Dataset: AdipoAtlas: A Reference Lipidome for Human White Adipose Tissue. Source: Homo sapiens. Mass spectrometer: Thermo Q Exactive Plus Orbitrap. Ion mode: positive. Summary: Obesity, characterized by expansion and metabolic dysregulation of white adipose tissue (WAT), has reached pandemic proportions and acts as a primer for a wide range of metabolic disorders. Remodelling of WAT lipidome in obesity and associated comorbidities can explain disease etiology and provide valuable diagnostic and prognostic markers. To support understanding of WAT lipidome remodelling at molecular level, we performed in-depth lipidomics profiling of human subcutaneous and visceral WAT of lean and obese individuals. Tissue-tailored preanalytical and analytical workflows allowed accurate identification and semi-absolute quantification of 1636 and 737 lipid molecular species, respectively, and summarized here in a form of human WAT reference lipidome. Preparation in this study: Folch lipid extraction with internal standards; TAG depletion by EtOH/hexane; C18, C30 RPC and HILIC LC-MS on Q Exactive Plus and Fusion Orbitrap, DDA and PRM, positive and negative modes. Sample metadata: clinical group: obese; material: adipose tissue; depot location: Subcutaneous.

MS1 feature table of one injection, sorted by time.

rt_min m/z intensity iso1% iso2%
7.52 226.951 1.5e6 - -
7.53 300.290 2.5e6 - -
7.53 102.092 2.2e6 - -
7.53 508.376 6.0e5 - -
7.54 288.922 1.3e6 - -
7.54 322.272 8.8e5 20 -
7.54 289.274 6.1e5 21 -
7.57 226.951 1.5e6 - -
7.59 269.226 2.0e6 22 -
7.59 214.084 1.1e6 - -
7.59 214.085 9.0e5 - -
7.64 226.951 1.5e6 5 -
7.66 102.092 3.3e6 - -
7.71 141.000 3.5e6 - -
7.74 214.095 9.7e5 11 -
7.76 114.092 1.1e6 - -
7.80 214.095 9.3e5 10 -
7.82 214.084 1.1e6 - -
7.84 223.096 6.1e5 - -
7.88 214.085 9.7e5 - -
7.88 373.211 7.2e5 - -
7.89 114.092 1.1e6 - -
7.89 159.030 6.4e5 - -
7.90 326.305 1.4e6 25 -
7.92 121.966 7.2e5 - -
7.94 382.293 8.0e5 23 -
7.95 360.311 8.8e5 - -
7.97 257.267 1.9e6 10 -
8.01 114.092 1.1e6 - -
8.04 149.023 1.4e6 - -
8.04 716.473 2.8e6 50 13
8.04 118.065 2.3e6 - -
8.05 141.000 3.6e6 - -
8.05 214.095 1.1e6 9 -
8.05 367.183 8.9e5 21 -
8.05 361.166 7.8e5 19 -
8.05 336.326 6.5e5 26 -
8.05 376.318 6.4e5 24 -
8.06 354.337 1.4e6 23 -
8.07 114.092 1.0e6 - -
8.07 214.084 8.6e5 - -
8.08 721.428 1.2e6 45 10
8.08 428.373 6.7e5 28 -
8.10 524.371 1.5e6 31 -
8.10 149.023 1.5e6 - -
8.10 430.389 8.2e5 31 -
8.11 146.980 4.6e6 - -
8.11 125.986 1.4e6 5 -
8.11 114.092 1.2e6 - -
8.12 102.092 3.0e6 - -
8.13 262.166 1.4e6 14 9
8.17 102.092 2.7e6 - -
8.17 400.378 9.0e5 - -
8.18 474.335 6.3e5 18 -
8.20 504.441 4.8e6 36 6
8.20 354.300 3.7e6 22 2
8.20 394.293 3.4e6 21 2
8.23 100.076 5.8e6 - -
8.24 349.211 2.7e6 - -
8.24 214.085 1.2e6 - -
8.24 310.274 6.7e5 22 -
8.25 141.000 3.6e6 - -
8.25 215.089 1.2e6 - -
8.25 417.199 1.0e6 - -
8.25 343.194 6.4e5 - -
8.26 214.085 9.2e5 - -
8.26 214.095 8.6e5 - -
8.27 223.096 6.8e5 - -
8.27 350.215 5.7e5 - -
8.29 102.092 3.1e6 - -
8.29 411.182 7.0e5 26 -
8.29 149.023 1.3e6 - -
8.30 141.000 3.6e6 - -
8.30 214.084 9.7e5 - -
8.34 114.092 1.2e6 - -
8.34 214.095 9.3e5 - -
8.35 102.092 2.6e6 - -
8.35 583.415 1.2e6 46 -
8.35 452.394 8.4e5 30 -
8.38 159.011 9.8e5 - -
8.39 214.085 1.1e6 - -
8.42 226.951 1.6e6 - -
8.42 288.922 1.0e6 6 -
8.42 395.277 8.9e5 24 -
8.42 125.986 1.2e6 - -
8.42 220.935 7.9e5 - -
8.43 102.092 3.3e6 - -
8.45 408.368 1.0e6 22 -
8.45 581.399 6.0e5 41 -
8.47 103.956 1.4e6 - -
8.49 214.085 9.2e5 - -
8.53 141.000 3.7e6 - -
8.53 214.084 1.0e6 - -
8.53 105.954 6.6e5 - -
8.54 146.980 4.6e6 - -
8.55 325.211 3.0e6 19 -
8.55 627.433 6.0e5 35 -
8.56 375.227 1.5e6 - -
8.56 214.095 9.2e5 10 -
8.57 621.416 6.0e5 - -
